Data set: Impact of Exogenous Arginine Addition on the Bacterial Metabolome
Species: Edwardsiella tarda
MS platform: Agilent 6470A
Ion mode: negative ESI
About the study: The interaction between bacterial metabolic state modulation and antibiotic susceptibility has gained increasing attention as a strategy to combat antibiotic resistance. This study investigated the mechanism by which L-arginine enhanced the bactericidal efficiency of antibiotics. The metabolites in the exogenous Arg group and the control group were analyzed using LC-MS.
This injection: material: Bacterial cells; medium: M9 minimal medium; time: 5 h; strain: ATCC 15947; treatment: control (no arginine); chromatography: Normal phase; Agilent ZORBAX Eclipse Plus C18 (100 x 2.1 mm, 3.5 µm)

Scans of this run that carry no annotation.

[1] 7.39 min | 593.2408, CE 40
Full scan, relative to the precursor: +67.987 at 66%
# major [> 33 %]
78.9577 / 164.9261 / 167.0108 / 217.7502 / 217.7933 / 268.9741 / 547.2352
# moderate [8–33 %]
110.9840 / 136.9305 / 194.9368 / 217.8332 / 224.8314 / 224.8536 / 227.2005 / 415.1887

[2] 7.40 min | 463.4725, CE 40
# major [> 33 %]
295.2642
# moderate [8–33 %]
78.9578 / 167.0105
# minor [≤ 8 %]
110.9840 / 185.0211 / 295.1834 / 296.2671

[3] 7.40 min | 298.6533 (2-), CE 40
# major [> 33 %]
78.9577 / 152.9948 / 267.2325 / 278.9817
# moderate [8–33 %]
79.9559 / 94.9237 / 98.9542 / 221.0694 / 238.9923 / 258.9995 / 268.2363 / 286.0846
# minor [≤ 8 %]
58.9318 / 87.9240 / 89.9401 / 106.0646 / 116.9944 / 145.0404 / 166.9916 / 167.8726 / 176.0708 / 182.9871 / 202.9912 / 214.9931 / 218.9044 / 218.9865 / 230.9852 / 298.6559 / 366.7405 / 504.2763 / 597.3203

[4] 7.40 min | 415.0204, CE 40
# major [> 33 %]
148.1284 / 250.9923 / 262.8973 / 314.9874 / 326.9832 / 328.9817 / 346.9959 / 354.9948 / 374.9895 / 394.9877

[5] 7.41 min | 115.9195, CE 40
# major [> 33 %]
99.9245 / 115.9197
# minor [≤ 8 %]
100.9247

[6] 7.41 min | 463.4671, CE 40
# major [> 33 %]
295.2642
# moderate [8–33 %]
78.9578 / 110.9840 / 167.0105
# minor [≤ 8 %]
185.0210 / 295.1854 / 296.2672

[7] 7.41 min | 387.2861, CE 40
# major [> 33 %]
102.0545 / 112.9843 / 114.9889 / 220.9284 / 220.9539 / 222.9970 / 326.9829 / 346.9896 / 366.9878
# moderate [8–33 %]
123.1427 / 136.8938 / 166.9914 / 243.0042 / 272.9669 / 371.9594 / 382.7388

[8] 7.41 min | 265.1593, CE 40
# major [> 33 %]
79.9562 / 94.9794 / 96.9586 / 159.0801 / 216.9886 / 244.9827
# moderate [8–33 %]
61.9868 / 78.9575 / 95.9325 / 112.9837 / 113.9238 / 115.9190 / 161.0007 / 178.9901 / 197.0028 / 204.9884 / 222.0758 / 224.9972

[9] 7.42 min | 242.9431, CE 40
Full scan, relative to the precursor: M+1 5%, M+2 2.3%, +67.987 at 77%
# major [> 33 %]
146.9600 / 174.9551
# moderate [8–33 %]
118.9650
# minor [≤ 8 %]
128.9951 / 160.9760 / 174.9187 / 175.0009 / 194.9865 / 202.9924 / 218.2119 / 222.9987

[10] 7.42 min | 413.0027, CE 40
# major [> 33 %]
59.0225 / 216.9913 / 218.8710 / 218.9013 / 224.8291 / 224.8510 / 286.9919 / 304.9844 / 312.9914 / 346.9968 / 352.9839 / 372.9911 / 379.0114 / 392.9895
# moderate [8–33 %]
59.0130

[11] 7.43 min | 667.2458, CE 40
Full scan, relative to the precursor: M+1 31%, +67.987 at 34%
# major [> 33 %]
295.2638 / 463.2822
# moderate [8–33 %]
78.9578 / 110.9840 / 112.9845 / 167.0104 / 531.2690
# minor [≤ 8 %]
174.9553 / 185.0204 / 199.1698 / 222.1485 / 234.9990 / 243.9436 / 296.2678 / 363.2534 / 369.0939 / 407.3249 / 464.2856

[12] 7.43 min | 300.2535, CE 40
# major [> 33 %]
164.9268 / 300.2539
# moderate [8–33 %]
78.9577 / 136.9310 / 187.9411 / 231.9318 / 240.9890
# minor [≤ 8 %]
61.9871 / 116.9271 / 119.1074 / 133.0825 / 174.9556 / 176.9957 / 253.8312 / 260.9958 / 279.9903 / 280.9834 / 281.0052

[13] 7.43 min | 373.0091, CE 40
# major [> 33 %]
146.9593 / 174.9542 / 228.9892 / 248.9943 / 264.9899 / 266.9849 / 304.9127 / 312.9900 / 332.9906 / 352.9815
# moderate [8–33 %]
57.9652 / 74.8965 / 110.9741 / 145.9559 / 238.9923 / 240.9881 / 306.9868

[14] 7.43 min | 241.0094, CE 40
# major [> 33 %]
104.9525 / 110.9744 / 154.9915 / 220.9831
# moderate [8–33 %]
102.8968 / 198.0657 / 200.9959 / 207.0375 / 221.9898 / 225.0247 / 241.0133

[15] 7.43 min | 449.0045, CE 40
# major [> 33 %]
78.9579 / 281.2127 / 281.2490
# moderate [8–33 %]
152.9947 / 236.9946 / 268.9423 / 284.9946 / 293.9556 / 388.9851 / 408.9943 / 428.9854

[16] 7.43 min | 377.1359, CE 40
# major [> 33 %]
104.9523 / 265.1597 / 268.9430
# moderate [8–33 %]
78.9579 / 81.0067 / 92.9945 / 159.0806 / 240.9305 / 240.9883 / 268.9748 / 270.9226 / 286.9542 / 290.9853 / 296.9919 / 304.9634 / 316.9848 / 326.9904 / 328.9865 / 356.9802
# minor [≤ 8 %]
88.8720 / 158.8014

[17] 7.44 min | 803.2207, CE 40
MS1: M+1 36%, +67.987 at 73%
# major [> 33 %]
112.9842 / 219.0758 / 295.2633 / 531.2748
# moderate [8–33 %]
66.0471 / 78.9575 / 157.0639 / 167.0107 / 262.1304 / 463.2844 / 666.6253

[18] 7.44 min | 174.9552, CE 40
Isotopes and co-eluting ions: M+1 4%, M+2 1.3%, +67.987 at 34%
# major [> 33 %]
118.9650 / 146.9602
# moderate [8–33 %]
174.9551
# minor [≤ 8 %]
102.9700 / 116.9275 / 132.9804 / 146.9269 / 146.9310 / 160.9756

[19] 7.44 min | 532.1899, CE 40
# major [> 33 %]
199.1695 / 296.2670 / 464.2847
# moderate [8–33 %]
78.9578 / 110.9839 / 167.0103 / 295.2638 / 396.2145 / 464.2074
# minor [≤ 8 %]
104.9735 / 112.9845 / 140.0101 / 152.9954 / 168.0142 / 185.0216 / 199.1486 / 202.0453 / 207.9397 / 214.0496 / 218.0033 / 218.0475 / 218.0812 / 218.1196 / 227.2004 / 267.2336 / 388.2866 / 396.2672 / 463.2841

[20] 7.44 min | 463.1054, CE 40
# major [> 33 %]
295.2640
# moderate [8–33 %]
78.9577 / 110.9839 / 167.0103
# minor [≤ 8 %]
185.0206 / 295.1849 / 295.3643 / 296.2667

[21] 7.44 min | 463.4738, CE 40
# major [> 33 %]
295.2642
# moderate [8–33 %]
78.9578 / 167.0105
# minor [≤ 8 %]
110.9840 / 185.0209 / 199.1699 / 218.2123 / 295.3450 / 296.2672

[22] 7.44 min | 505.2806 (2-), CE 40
# major [> 33 %]
253.2171 / 267.2323 / 269.2119 / 437.2286
# moderate [8–33 %]
78.9577 / 152.9941 / 164.9265 / 174.9556 / 218.7484 / 251.2018 / 340.9819 / 376.9863 / 464.9865 / 484.9934 / 487.0247 / 505.2832
# minor [≤ 8 %]
105.7477 / 110.9839 / 123.5706 / 155.1064 / 225.2597 / 242.9432 / 268.2361 / 290.9846 / 395.9887 / 404.9850 / 424.9829 / 444.9906 / 585.9853

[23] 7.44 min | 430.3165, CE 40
# major [> 33 %]
78.9580 / 158.9775
# moderate [8–33 %]
102.0413 / 226.9655 / 274.1064 / 395.0475 / 410.9904

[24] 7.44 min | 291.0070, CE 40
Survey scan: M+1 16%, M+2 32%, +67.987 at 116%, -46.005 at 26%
# major [> 33 %]
112.9845 / 152.9952 / 166.9917 / 186.9974 / 202.9928 / 204.9887 / 207.0035 / 230.9875 / 270.9781
# moderate [8–33 %]
78.9580 / 222.9989 / 224.8277 / 224.8500 / 250.9944 / 271.0041

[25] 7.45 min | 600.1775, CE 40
# major [> 33 %]
199.1696 / 296.2672 / 396.2155 / 464.2860
# moderate [8–33 %]
78.9576 / 112.9844 / 167.0105 / 295.2634 / 464.2021 / 532.2697
# minor [≤ 8 %]
83.9069 / 110.9835 / 192.9753 / 196.0362 / 196.0703 / 253.2182 / 267.2314 / 532.1901 / 582.5277

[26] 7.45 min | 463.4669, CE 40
# major [> 33 %]
295.2642
# moderate [8–33 %]
78.9578 / 167.0105
# minor [≤ 8 %]
110.9840 / 185.0209 / 199.1694 / 295.2927 / 295.3455 / 296.2671

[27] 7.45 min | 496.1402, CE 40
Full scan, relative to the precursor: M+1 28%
# major [> 33 %]
78.9578 / 152.9949 / 496.1432
# moderate [8–33 %]
52.9831 / 115.9199 / 179.8916 / 196.8948 / 198.0269 / 199.1713 / 268.2355

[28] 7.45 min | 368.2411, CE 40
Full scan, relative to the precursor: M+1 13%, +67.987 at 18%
# major [> 33 %]
300.2538
# moderate [8–33 %]
164.9267 / 219.9786 / 220.0047 / 368.2405
# minor [≤ 8 %]
71.0526 / 75.8747 / 115.9578 / 264.9906

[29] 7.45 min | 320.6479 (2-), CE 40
# major [> 33 %]
116.9271
# moderate [8–33 %]
51.6061 / 56.1243 / 78.9577 / 116.9027 / 138.8901 / 152.9947 / 174.9547 / 206.8958 / 216.9891 / 219.9746 / 224.8220 / 224.8442 / 240.9892 / 252.9880 / 254.9841 / 260.9955 / 267.2326 / 272.9945 / 281.0035 / 300.9907 / 421.2387 / 506.3029
# minor [≤ 8 %]
50.1122 / 190.7063

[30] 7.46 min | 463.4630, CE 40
# major [> 33 %]
295.2641
# moderate [8–33 %]
78.9577 / 167.0104
# minor [≤ 8 %]
110.9839 / 185.0211 / 199.1693 / 295.1855 / 296.2671

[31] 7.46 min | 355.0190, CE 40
# major [> 33 %]
59.0126 / 116.9272 / 183.0108 / 221.1599 / 231.0051 / 314.9880 / 334.9890
# moderate [8–33 %]
117.0664 / 126.1434 / 139.9074 / 202.9910 / 228.9892 / 243.8371 / 294.9940

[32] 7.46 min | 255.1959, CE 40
# major [> 33 %]
255.1961
# moderate [8–33 %]
92.9944 / 170.9861 / 214.9926 / 234.9981
# minor [≤ 8 %]
53.9441 / 104.9942 / 142.9912 / 166.9926 / 187.0004 / 194.9868 / 211.1109 / 215.0133

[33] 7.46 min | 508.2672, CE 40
# major [> 33 %]
59.0126 / 251.2009 / 285.9745 / 311.2225 / 508.2719
# moderate [8–33 %]
55.9912 / 109.1368 / 112.9841 / 152.9951 / 174.9553 / 225.9361 / 229.7363 / 235.9243 / 284.9739 / 304.9130 / 333.0011

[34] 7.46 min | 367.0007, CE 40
# major [> 33 %]
178.9916 / 215.1147 / 224.8425 / 269.9936 / 278.9865 / 300.2548 / 306.9821 / 346.9945

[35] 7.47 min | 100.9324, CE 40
# major [> 33 %]
100.9322
# minor [≤ 8 %]
83.9300 / 85.9996

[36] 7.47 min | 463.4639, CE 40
# major [> 33 %]
295.2641
# moderate [8–33 %]
78.9578 / 110.9840 / 167.0104
# minor [≤ 8 %]
185.0209 / 199.1699 / 295.2929 / 295.3432 / 296.2671

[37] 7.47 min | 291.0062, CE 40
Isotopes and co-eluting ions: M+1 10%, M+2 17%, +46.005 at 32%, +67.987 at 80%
# major [> 33 %]
78.9579 / 92.9943 / 112.9843 / 116.9944 / 152.9939 / 154.9735 / 166.9917 / 186.9979 / 202.9931 / 204.9883 / 207.0040 / 230.9865 / 240.9887 / 250.9935 / 271.0026
# moderate [8–33 %]
86.9850 / 154.9907 / 242.9861 / 247.1728

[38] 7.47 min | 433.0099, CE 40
# major [> 33 %]
268.9435 / 284.9727 / 433.0058
# moderate [8–33 %]
87.1235 / 160.9754 / 240.9892 / 288.9930 / 352.9872 / 372.9913 / 386.4008 / 412.9953

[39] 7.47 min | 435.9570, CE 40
# major [> 33 %]
267.2326
# moderate [8–33 %]
78.9577 / 268.2361
# minor [≤ 8 %]
79.9559 / 110.9840 / 167.0104 / 185.0206 / 220.0639 / 267.1637 / 267.1978 / 267.3201 / 269.2123 / 311.9737 / 435.9523

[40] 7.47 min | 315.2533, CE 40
# major [> 33 %]
315.2535
# moderate [8–33 %]
110.9745 / 112.9842 / 178.9469 / 220.0558 / 228.9885 / 266.9869 / 294.9814
# minor [≤ 8 %]
99.9246 / 127.1118 / 150.9527 / 178.9628 / 220.1031 / 224.8350 / 254.9849 / 274.9947 / 297.2441 / 313.2380
